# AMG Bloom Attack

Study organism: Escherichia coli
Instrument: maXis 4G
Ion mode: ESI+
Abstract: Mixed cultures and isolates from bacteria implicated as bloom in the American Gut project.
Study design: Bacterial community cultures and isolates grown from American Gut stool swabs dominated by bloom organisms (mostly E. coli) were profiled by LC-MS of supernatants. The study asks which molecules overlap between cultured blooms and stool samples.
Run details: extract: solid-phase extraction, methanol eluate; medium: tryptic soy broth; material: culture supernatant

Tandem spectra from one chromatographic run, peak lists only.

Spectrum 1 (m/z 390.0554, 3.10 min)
86.055 / 4, 98.051 / 2, 105.020 / 5, 115.000 / 2, 117.001 / 6, 118.010 / 3, 118.031 / 2, 119.017 / 2, 120.023 / 18, 129.011 / 2, 130.003 / 9, 131.010 / 4, 132.017 / 43, 133.022 / 3, 134.035 / 2, 143.018 / 2, 144.007 / 2, 156.008 / 2, 158.021 / 3, 159.027 / 4, 171.037 / 2, 188.055 / 89, 189.057 / 11, 190.060 / 2, 231.042 / 8, 231.991 / 2, 245.049 / 21, 246.049 / 3, 273.030 / 31, 274.037 / 3, 277.024 / 100, 278.026 / 13, 291.034 / 2, 359.979 / 2, 387.966 / 2, 390.056 / 48

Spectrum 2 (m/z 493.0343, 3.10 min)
86.055 / 7, 116.017 / 4, 120.026 / 3, 124.017 / 6, 125.999 / 3, 148.009 / 3, 150.988 / 3, 151.994 / 4, 154.051 / 4, 155.999 / 3, 194.026 / 100, 195.028 / 9, 196.032 / 2, 212.040 / 4, 213.024 / 3, 215.035 / 13, 223.039 / 35, 224.038 / 4, 229.010 / 3, 229.048 / 25, 230.046 / 6, 234.016 / 3, 240.992 / 3, 251.024 / 3, 269.023 / 11, 279.002 / 59, 280.008 / 13, 304.023 / 3, 348.026 / 20, 349.033 / 11, 376.011 / 22, 377.020 / 6, 447.050 / 13, 448.022 / 3, 448.057 / 5, 493.039 / 15

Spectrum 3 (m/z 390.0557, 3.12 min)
86.055 / 5, 91.013 / 2, 98.050 / 3, 105.018 / 4, 117.007 / 5, 118.008 / 3, 119.018 / 2, 120.024 / 17, 121.023 / 3, 130.004 / 8, 131.010 / 4, 132.018 / 35, 133.020 / 4, 143.018 / 3, 144.013 / 3, 146.030 / 2, 156.006 / 2, 159.029 / 3, 188.013 / 2, 188.055 / 82, 189.058 / 11, 217.068 / 2, 220.035 / 1, 231.038 / 6, 232.041 / 1, 233.050 / 1, 242.979 / 1, 245.050 / 18, 246.055 / 4, 273.031 / 39, 274.034 / 5, 277.025 / 100, 278.030 / 9, 359.980 / 1, 387.960 / 1, 390.057 / 57

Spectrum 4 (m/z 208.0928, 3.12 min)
98.012 / 4, 101.048 / 5, 115.057 / 100, 116.061 / 14, 117.039 / 4, 122.006 / 4, 124.021 / 5, 126.979 / 4, 127.006 / 6, 130.975 / 4, 133.008 / 3, 133.065 / 6, 135.028 / 12, 142.012 / 6, 142.905 / 5, 145.005 / 3, 149.029 / 5, 152.034 / 4, 154.002 / 7, 161.007 / 5, 161.928 / 4, 162.002 / 6, 166.019 / 8, 173.068 / 11, 176.961 / 6, 179.034 / 4, 191.074 / 47, 192.077 / 6, 204.979 / 4

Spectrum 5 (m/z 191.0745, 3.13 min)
74.939 / 7, 77.021 / 7, 91.012 / 7, 99.036 / 6, 115.058 / 100, 116.060 / 7, 117.039 / 7, 130.010 / 13, 150.031 / 9, 166.961 / 16, 168.948 / 4, 171.961 / 14, 173.071 / 9

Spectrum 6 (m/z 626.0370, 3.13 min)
86.056 / 1, 116.015 / 15, 131.993 / 2, 159.975 / 11, 160.977 / 1, 177.977 / 65, 178.980 / 6, 183.064 / 40, 184.065 / 3, 187.957 / 10, 188.960 / 1, 205.960 / 50, 206.962 / 5, 211.045 / 61, 212.048 / 7, 216.970 / 2, 229.048 / 7, 230.052 / 1, 255.004 / 3, 256.004 / 1, 273.007 / 100, 274.009 / 18, 275.012 / 1, 300.989 / 51, 301.990 / 9, 326.055 / 75, 327.056 / 12, 328.061 / 2, 397.996 / 64, 398.999 / 17, 400.002 / 2, 483.043 / 4, 484.048 / 2, 511.025 / 15, 512.031 / 4, 626.043 / 2

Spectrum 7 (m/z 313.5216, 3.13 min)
86.056 / 15, 87.057 / 1, 105.022 / 3, 106.025 / 2, 116.016 / 74, 117.019 / 2, 122.037 / 5, 123.039 / 1, 131.993 / 5, 132.978 / 3, 132.999 / 2, 159.975 / 19, 160.973 / 2, 164.029 / 1, 177.977 / 70, 178.979 / 8, 183.062 / 6, 184.046 / 1, 184.984 / 1, 186.016 / 3, 186.978 / 1, 187.957 / 6, 204.974 / 4, 205.959 / 44, 206.962 / 7, 216.974 / 5, 255.004 / 5, 272.953 / 1, 273.007 / 100, 274.008 / 9, 274.984 / 1, 275.015 / 2, 300.989 / 59, 301.988 / 6, 302.981 / 1

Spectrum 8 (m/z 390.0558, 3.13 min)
84.040 / 3, 86.057 / 16, 105.018 / 7, 117.001 / 5, 118.017 / 4, 118.029 / 6, 120.022 / 23, 121.026 / 11, 130.005 / 7, 131.005 / 4, 132.018 / 56, 144.015 / 4, 156.024 / 3, 158.020 / 4, 159.026 / 7, 169.064 / 4, 188.055 / 100, 189.056 / 12, 194.987 / 4, 200.034 / 5, 205.036 / 4, 217.067 / 4, 231.992 / 5, 233.015 / 5, 243.057 / 4, 244.020 / 4, 245.050 / 26, 246.049 / 3, 271.954 / 4, 272.997 / 4, 273.032 / 38, 274.039 / 5, 277.026 / 91, 278.031 / 8, 359.978 / 6, 390.058 / 52

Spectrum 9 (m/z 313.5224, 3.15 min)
86.056 / 18, 105.020 / 4, 116.016 / 71, 117.018 / 1, 122.039 / 2, 131.993 / 10, 132.977 / 3, 135.985 / 2, 136.988 / 1, 159.975 / 14, 177.977 / 82, 178.980 / 8, 179.988 / 2, 183.063 / 8, 184.985 / 1, 186.010 / 1, 186.967 / 1, 187.955 / 6, 188.957 / 2, 204.974 / 4, 205.959 / 43, 206.964 / 5, 216.972 / 3, 230.979 / 5, 233.003 / 1, 255.010 / 2, 273.007 / 100, 274.011 / 15, 300.988 / 60, 301.991 / 7

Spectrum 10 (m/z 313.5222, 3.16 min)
86.057 / 17, 105.019 / 4, 116.016 / 79, 117.019 / 6, 117.993 / 1, 120.023 / 6, 121.026 / 3, 121.043 / 1, 122.038 / 2, 131.994 / 7, 132.976 / 3, 159.975 / 14, 160.982 / 2, 161.993 / 2, 166.009 / 3, 177.978 / 77, 178.980 / 13, 183.030 / 4, 183.062 / 9, 186.010 / 4, 187.957 / 11, 187.985 / 1, 188.964 / 2, 204.978 / 3, 205.961 / 44, 206.965 / 4, 212.964 / 2, 216.987 / 2, 255.011 / 2, 268.005 / 3, 273.007 / 100, 274.011 / 14, 274.995 / 3, 277.092 / 2, 300.990 / 58, 301.994 / 9

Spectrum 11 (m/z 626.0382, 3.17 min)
86.057 / 2, 116.016 / 14, 131.991 / 3, 159.975 / 11, 177.977 / 64, 178.981 / 7, 183.064 / 35, 184.064 / 4, 187.958 / 12, 188.960 / 1, 205.960 / 46, 206.964 / 6, 211.046 / 53, 212.049 / 9, 216.970 / 1, 229.048 / 11, 230.052 / 2, 255.005 / 3, 273.007 / 100, 274.009 / 14, 275.013 / 1, 300.990 / 47, 301.990 / 8, 326.055 / 67, 327.058 / 12, 328.063 / 2, 370.005 / 3, 397.997 / 55, 398.999 / 12, 399.996 / 2, 483.046 / 4, 484.033 / 2, 511.031 / 12, 512.030 / 4, 622.749 / 4, 626.030 / 2

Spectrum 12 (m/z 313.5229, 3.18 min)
83.050 / 2, 84.039 / 3, 86.056 / 13, 87.059 / 7, 116.015 / 62, 117.019 / 5, 120.023 / 10, 122.039 / 6, 130.007 / 2, 131.993 / 4, 135.950 / 2, 145.994 / 2, 159.974 / 12, 166.007 / 5, 177.978 / 58, 178.980 / 8, 183.062 / 5, 184.068 / 3, 186.009 / 2, 187.960 / 4, 197.039 / 3, 204.976 / 3, 205.960 / 39, 206.970 / 2, 212.971 / 5, 230.983 / 3, 255.012 / 5, 260.960 / 2, 261.029 / 2, 268.007 / 3, 273.007 / 100, 274.010 / 12, 274.920 / 2, 293.980 / 3, 300.991 / 62, 301.992 / 9

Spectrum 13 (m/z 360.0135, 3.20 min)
102.992 / 23, 128.004 / 5, 129.008 / 6, 153.992 / 9, 154.999 / 10, 156.009 / 28, 157.013 / 5, 166.996 / 11, 168.003 / 24, 169.005 / 9, 170.017 / 6, 179.997 / 13, 182.011 / 9, 184.998 / 8, 194.006 / 6, 197.997 / 7, 212.045 / 6, 213.987 / 11, 224.039 / 6, 229.052 / 8, 254.033 / 9, 258.028 / 22, 259.028 / 6, 270.024 / 67, 271.031 / 10, 282.015 / 28, 296.026 / 19, 298.009 / 5, 300.020 / 54, 301.022 / 6, 312.014 / 7, 314.029 / 9, 324.003 / 11, 342.010 / 10, 358.016 / 11, 360.013 / 100

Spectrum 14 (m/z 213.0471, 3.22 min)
86.054 / 5, 87.064 / 2, 93.028 / 3, 115.038 / 3, 129.006 / 2, 139.054 / 3, 139.937 / 2, 147.919 / 3, 155.011 / 4, 160.889 / 2, 167.988 / 3, 168.064 / 2, 184.037 / 4, 184.071 / 2, 184.987 / 2, 185.078 / 5, 189.910 / 3, 191.944 / 2, 206.953 / 2, 213.048 / 100

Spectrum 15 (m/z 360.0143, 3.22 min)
84.988 / 11, 86.057 / 10, 102.991 / 33, 104.001 / 8, 127.993 / 8, 129.009 / 8, 141.006 / 11, 144.009 / 11, 152.995 / 8, 155.000 / 18, 156.006 / 22, 166.996 / 20, 168.002 / 20, 170.016 / 18, 179.999 / 11, 182.011 / 13, 184.026 / 8, 184.988 / 10, 185.002 / 11, 194.004 / 13, 197.999 / 16, 212.044 / 11, 213.987 / 10, 223.077 / 10, 229.055 / 11, 244.020 / 8, 255.029 / 10, 258.030 / 16, 270.020 / 48, 282.018 / 36, 296.028 / 30, 298.010 / 9, 300.019 / 57, 314.032 / 17, 329.032 / 10, 360.013 / 100

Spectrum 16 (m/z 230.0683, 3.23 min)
86.057 / 81, 87.057 / 7, 88.062 / 2, 95.042 / 3, 99.033 / 26, 100.034 / 2, 118.030 / 2, 125.014 / 3, 132.040 / 100, 133.013 / 1, 133.046 / 4, 142.011 / 3, 155.069 / 1, 166.925 / 2, 173.046 / 1, 176.953 / 2, 181.012 / 17, 183.975 / 1, 184.008 / 1, 184.085 / 9, 184.976 / 1, 187.955 / 2, 187.979 / 2, 200.947 / 1, 205.031 / 3, 205.971 / 1, 206.872 / 3, 206.972 / 2, 207.952 / 3, 211.011 / 2, 212.069 / 5, 222.010 / 1, 230.070 / 4

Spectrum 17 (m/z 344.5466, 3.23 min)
83.023 / 9, 86.053 / 30, 93.002 / 9, 105.024 / 12, 108.023 / 9, 110.020 / 30, 115.982 / 12, 116.015 / 13, 129.991 / 15, 138.001 / 26, 147.010 / 24, 148.002 / 12, 153.032 / 32, 161.036 / 10, 163.008 / 9, 165.028 / 11, 166.962 / 12, 167.967 / 10, 170.938 / 11, 178.998 / 13, 193.083 / 18, 194.092 / 10, 209.048 / 14, 221.062 / 44, 223.049 / 19, 227.000 / 29, 227.996 / 11, 229.044 / 11, 231.005 / 13, 244.016 / 38, 249.045 / 100, 250.049 / 18, 251.029 / 18, 256.964 / 11, 280.020 / 12, 296.009 / 10

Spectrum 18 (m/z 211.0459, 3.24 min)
82.034 / 4, 86.038 / 5, 86.055 / 13, 87.062 / 3, 98.014 / 13, 99.017 / 2, 111.007 / 3, 114.034 / 4, 124.057 / 4, 124.982 / 4, 126.070 / 4, 138.000 / 4, 139.014 / 4, 149.995 / 3, 153.002 / 5, 153.998 / 10, 155.010 / 3, 155.082 / 3, 168.883 / 5, 169.980 / 3, 170.050 / 4, 172.833 / 4, 183.016 / 4, 183.065 / 3, 183.138 / 5, 185.840 / 3, 211.047 / 100

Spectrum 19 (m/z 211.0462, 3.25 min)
86.055 / 10, 87.057 / 1, 98.015 / 4, 99.034 / 1, 114.040 / 1, 121.932 / 1, 123.038 / 2, 126.023 / 1, 127.029 / 1, 137.008 / 1, 137.994 / 1, 138.063 / 4, 138.972 / 1, 139.066 / 1, 139.973 / 1, 140.076 / 1, 150.051 / 1, 154.002 / 5, 155.083 / 2, 155.980 / 1, 156.007 / 1, 161.937 / 1, 164.028 / 1, 166.047 / 2, 169.014 / 1, 173.935 / 1, 182.036 / 2, 183.062 / 4, 184.011 / 1, 184.070 / 2, 185.072 / 1, 188.006 / 2, 192.052 / 1, 193.070 / 1, 194.961 / 1, 211.047 / 100

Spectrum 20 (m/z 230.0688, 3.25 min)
86.056 / 100, 95.033 / 4, 99.034 / 38, 112.033 / 9, 113.909 / 6, 115.946 / 5, 116.019 / 9, 122.010 / 9, 129.033 / 8, 132.043 / 94, 133.038 / 6, 134.997 / 7, 147.920 / 8, 148.999 / 7, 155.071 / 11, 161.049 / 6, 166.915 / 7, 181.013 / 80, 182.000 / 6, 184.006 / 6, 185.089 / 9, 189.027 / 6, 194.996 / 7, 200.013 / 7, 205.036 / 5, 212.010 / 18, 213.997 / 5, 218.930 / 6

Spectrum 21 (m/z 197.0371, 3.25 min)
82.027 / 6, 83.046 / 5, 98.004 / 4, 98.021 / 10, 100.020 / 3, 107.001 / 5, 113.017 / 4, 117.997 / 4, 124.049 / 8, 125.051 / 4, 136.866 / 4, 137.070 / 5, 152.003 / 7, 153.001 / 7, 153.999 / 10, 154.040 / 4, 156.933 / 5, 169.056 / 3, 173.009 / 4, 179.063 / 5, 180.022 / 4, 181.062 / 4, 197.038 / 100

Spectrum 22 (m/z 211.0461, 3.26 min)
84.922 / 3, 86.057 / 12, 98.009 / 3, 110.996 / 2, 124.991 / 1, 138.062 / 2, 139.059 / 1, 139.990 / 1, 148.940 / 2, 154.001 / 4, 155.087 / 1, 164.039 / 1, 169.878 / 1, 178.959 / 1, 183.063 / 7, 188.007 / 4, 188.235 / 2, 194.025 / 2, 197.005 / 1, 197.036 / 2, 205.979 / 2, 211.046 / 100

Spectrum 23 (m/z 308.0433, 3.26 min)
91.010 / 5, 103.007 / 3, 118.996 / 12, 122.986 / 12, 127.049 / 9, 130.989 / 3, 136.011 / 100, 137.002 / 5, 138.978 / 3, 146.978 / 10, 152.003 / 4, 164.019 / 4, 164.977 / 28, 165.985 / 5, 166.059 / 3, 166.986 / 3, 168.005 / 3, 181.997 / 97, 184.001 / 3, 188.053 / 4, 193.009 / 4, 208.005 / 4, 225.914 / 3, 225.961 / 3, 226.031 / 3, 226.965 / 4, 232.032 / 4, 244.048 / 3, 247.980 / 3, 278.086 / 3, 279.945 / 3, 280.933 / 4, 289.005 / 4, 290.955 / 3, 299.997 / 8, 306.081 / 7

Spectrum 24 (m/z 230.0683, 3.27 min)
86.055 / 47, 99.034 / 31, 116.017 / 8, 125.013 / 10, 132.040 / 45, 137.891 / 7, 141.038 / 11, 143.018 / 6, 150.978 / 8, 151.984 / 11, 152.997 / 8, 163.891 / 13, 164.902 / 9, 171.027 / 8, 181.015 / 100, 182.018 / 9, 183.168 / 8, 184.055 / 13, 200.915 / 11, 212.017 / 15, 214.014 / 7, 215.996 / 14, 217.962 / 12

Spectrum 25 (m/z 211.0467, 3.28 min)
83.936 / 1, 85.044 / 2, 86.056 / 8, 94.021 / 1, 98.015 / 3, 108.033 / 2, 110.017 / 2, 114.039 / 1, 118.991 / 1, 127.032 / 2, 129.016 / 1, 136.052 / 1, 138.029 / 1, 138.063 / 1, 143.931 / 1, 151.018 / 1, 154.976 / 1, 155.008 / 1, 155.083 / 1, 166.043 / 1, 167.069 / 1, 167.960 / 1, 167.983 / 1, 168.000 / 1, 169.048 / 1, 169.058 / 1, 169.094 / 1, 181.041 / 1, 183.069 / 9, 183.970 / 1, 184.077 / 2, 185.078 / 1, 188.002 / 1, 195.026 / 2, 198.991 / 2, 211.046 / 100

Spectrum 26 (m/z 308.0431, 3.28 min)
86.064 / 9, 104.997 / 7, 118.997 / 14, 120.025 / 9, 120.924 / 7, 120.942 / 10, 122.985 / 19, 127.055 / 14, 136.012 / 70, 137.024 / 15, 146.978 / 20, 156.020 / 7, 157.999 / 17, 160.013 / 12, 164.971 / 10, 166.007 / 7, 169.995 / 15, 172.007 / 10, 175.033 / 7, 181.998 / 100, 182.999 / 17, 196.008 / 7, 215.974 / 8, 220.046 / 10, 221.004 / 9, 234.949 / 8, 236.992 / 10, 246.031 / 10, 258.003 / 9, 262.018 / 7, 262.064 / 11, 264.052 / 9, 264.967 / 7, 291.995 / 7, 306.047 / 18, 306.079 / 24

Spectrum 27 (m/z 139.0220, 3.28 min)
82.027 / 4, 95.040 / 6, 96.019 / 5, 109.029 / 13, 121.021 / 37, 139.020 / 100

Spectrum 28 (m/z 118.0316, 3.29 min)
89.907 / 5, 115.002 / 6, 118.031 / 100

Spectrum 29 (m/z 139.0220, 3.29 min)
97.945 / 7, 99.037 / 7, 103.006 / 8, 108.978 / 8, 109.020 / 5, 119.004 / 6, 121.018 / 36, 122.003 / 5, 139.024 / 100

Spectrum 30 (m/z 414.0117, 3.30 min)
86.056 / 12, 112.010 / 24, 116.017 / 15, 130.002 / 28, 136.048 / 24, 138.063 / 10, 144.014 / 10, 157.012 / 9, 168.011 / 11, 168.996 / 39, 169.984 / 20, 171.008 / 9, 172.048 / 19, 181.049 / 11, 182.036 / 35, 187.986 / 45, 188.986 / 13, 204.996 / 9, 214.980 / 30, 223.037 / 9, 227.038 / 10, 243.008 / 13, 245.004 / 10, 254.997 / 19, 267.002 / 10, 283.995 / 9, 298.981 / 17, 299.968 / 16, 340.045 / 17, 341.047 / 14, 342.063 / 23, 368.029 / 24, 369.004 / 9, 386.030 / 74, 387.033 / 17, 414.012 / 100

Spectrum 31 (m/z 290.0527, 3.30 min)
86.056 / 11, 103.011 / 7, 108.021 / 5, 110.020 / 19, 116.016 / 28, 118.024 / 4, 122.039 / 4, 130.999 / 7, 135.034 / 4, 135.945 / 4, 137.000 / 4, 145.008 / 4, 148.021 / 8, 165.009 / 4, 171.945 / 6, 178.001 / 4, 178.053 / 13, 179.054 / 5, 186.009 / 4, 187.973 / 4, 188.034 / 4, 199.975 / 4, 203.982 / 9, 204.983 / 5, 208.051 / 4, 216.952 / 6, 223.053 / 9, 234.957 / 6, 247.016 / 12, 248.022 / 26, 251.036 / 16, 262.058 / 4, 264.993 / 5, 286.983 / 4, 288.017 / 5, 290.053 / 100

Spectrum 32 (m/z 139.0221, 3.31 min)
94.004 / 9, 95.017 / 6, 96.025 / 9, 108.018 / 15, 109.026 / 9, 115.944 / 12, 121.019 / 33, 122.024 / 8, 122.949 / 7, 139.022 / 100

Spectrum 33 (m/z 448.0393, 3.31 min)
86.057 / 8, 103.006 / 7, 118.030 / 7, 119.019 / 3, 120.025 / 100, 121.029 / 8, 122.034 / 3, 130.002 / 5, 130.989 / 2, 155.004 / 3, 156.007 / 3, 156.033 / 4, 168.012 / 4, 168.999 / 9, 169.982 / 2, 183.005 / 3, 187.985 / 10, 204.966 / 3, 206.021 / 2, 214.983 / 4, 216.002 / 5, 221.029 / 2, 229.050 / 4, 244.997 / 2, 254.994 / 4, 265.035 / 5, 298.978 / 2, 331.018 / 3, 332.014 / 3, 374.014 / 3, 401.986 / 3, 402.997 / 3, 420.000 / 11, 421.006 / 6, 438.491 / 2, 446.000 / 2

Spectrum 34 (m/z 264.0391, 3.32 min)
86.059 / 3, 97.944 / 5, 99.034 / 9, 103.004 / 3, 106.994 / 3, 120.025 / 100, 120.047 / 4, 121.028 / 12, 128.013 / 3, 130.031 / 3, 133.004 / 4, 144.916 / 3, 148.018 / 3, 151.017 / 4, 165.031 / 4, 166.009 / 73, 166.990 / 3, 167.015 / 15, 169.972 / 3, 188.980 / 4, 199.012 / 3, 205.988 / 4, 206.040 / 3, 218.039 / 3, 223.966 / 3, 229.978 / 6, 238.005 / 3, 240.008 / 3, 240.990 / 4, 241.019 / 3, 243.073 / 6, 244.026 / 3, 247.946 / 3, 249.999 / 4, 251.004 / 3, 262.006 / 3

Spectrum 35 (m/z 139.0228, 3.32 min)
81.029 / 7, 94.022 / 5, 97.030 / 12, 108.017 / 9, 109.023 / 4, 121.020 / 32, 121.047 / 12, 122.014 / 4, 139.023 / 100

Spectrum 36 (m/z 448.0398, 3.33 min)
118.031 / 5, 120.025 / 100, 130.002 / 9, 131.996 / 5, 134.043 / 5, 135.981 / 5, 141.998 / 6, 145.995 / 8, 153.000 / 6, 153.992 / 5, 168.007 / 9, 168.026 / 6, 169.000 / 22, 170.013 / 14, 172.030 / 7, 183.005 / 6, 187.986 / 11, 205.006 / 6, 206.022 / 26, 214.984 / 17, 216.001 / 12, 217.003 / 6, 222.031 / 5, 228.994 / 11, 229.052 / 6, 233.035 / 6, 254.993 / 5, 265.034 / 13, 317.007 / 5, 331.020 / 7, 374.023 / 12, 376.024 / 10, 383.047 / 5, 401.997 / 5, 419.998 / 33, 420.996 / 8

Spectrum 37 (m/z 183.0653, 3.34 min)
80.013 / 47, 90.905 / 8, 99.010 / 10, 100.065 / 12, 112.012 / 6, 113.910 / 21, 114.039 / 12, 116.016 / 10, 116.884 / 15, 118.983 / 12, 126.003 / 13, 128.880 / 13, 130.036 / 13, 130.909 / 13, 133.949 / 11, 136.049 / 100, 136.986 / 10, 140.010 / 11, 141.178 / 5, 141.860 / 8, 141.883 / 10, 145.989 / 8, 148.911 / 15, 149.915 / 10, 156.067 / 17, 157.065 / 11, 159.895 / 48, 163.980 / 11, 165.010 / 29, 172.930 / 11, 175.916 / 8, 177.899 / 12

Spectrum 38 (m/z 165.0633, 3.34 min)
82.026 / 100, 83.028 / 14, 83.048 / 13, 83.938 / 7, 84.039 / 17, 96.035 / 48, 105.027 / 18, 109.048 / 9, 111.066 / 42, 120.026 / 32, 121.045 / 9, 122.032 / 28, 123.035 / 13, 124.005 / 8, 124.029 / 10, 132.956 / 12, 134.989 / 13, 136.039 / 7, 138.065 / 56, 139.071 / 18, 147.022 / 17, 148.012 / 11, 150.010 / 19, 152.007 / 12, 159.013 / 4

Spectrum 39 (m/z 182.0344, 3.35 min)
80.013 / 18, 84.988 / 5, 86.044 / 8, 94.022 / 17, 95.005 / 6, 95.025 / 5, 97.928 / 5, 99.903 / 5, 100.895 / 3, 113.910 / 5, 116.017 / 6, 117.891 / 6, 119.977 / 8, 122.006 / 6, 130.906 / 4, 135.034 / 5, 136.012 / 11, 136.051 / 39, 138.999 / 5, 140.004 / 6, 142.875 / 4, 143.835 / 5, 147.005 / 8, 153.070 / 9, 156.035 / 4, 157.900 / 4, 157.998 / 8, 159.915 / 11, 162.906 / 9, 163.987 / 11, 165.000 / 12, 165.025 / 8, 174.976 / 6, 182.035 / 100

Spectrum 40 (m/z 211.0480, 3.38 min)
85.000 / 2, 86.056 / 13, 87.059 / 1, 98.015 / 6, 109.943 / 1, 114.044 / 2, 138.064 / 2, 139.986 / 3, 143.927 / 1, 147.015 / 1, 150.020 / 1, 151.019 / 1, 151.958 / 1, 152.998 / 1, 154.006 / 6, 155.088 / 2, 156.084 / 1, 159.048 / 2, 161.997 / 1, 162.969 / 2, 166.985 / 2, 169.000 / 5, 170.075 / 1, 171.034 / 1, 172.945 / 2, 180.013 / 1, 183.025 / 1, 183.062 / 4, 185.082 / 2, 190.925 / 2, 192.019 / 1, 192.987 / 1, 211.047 / 100
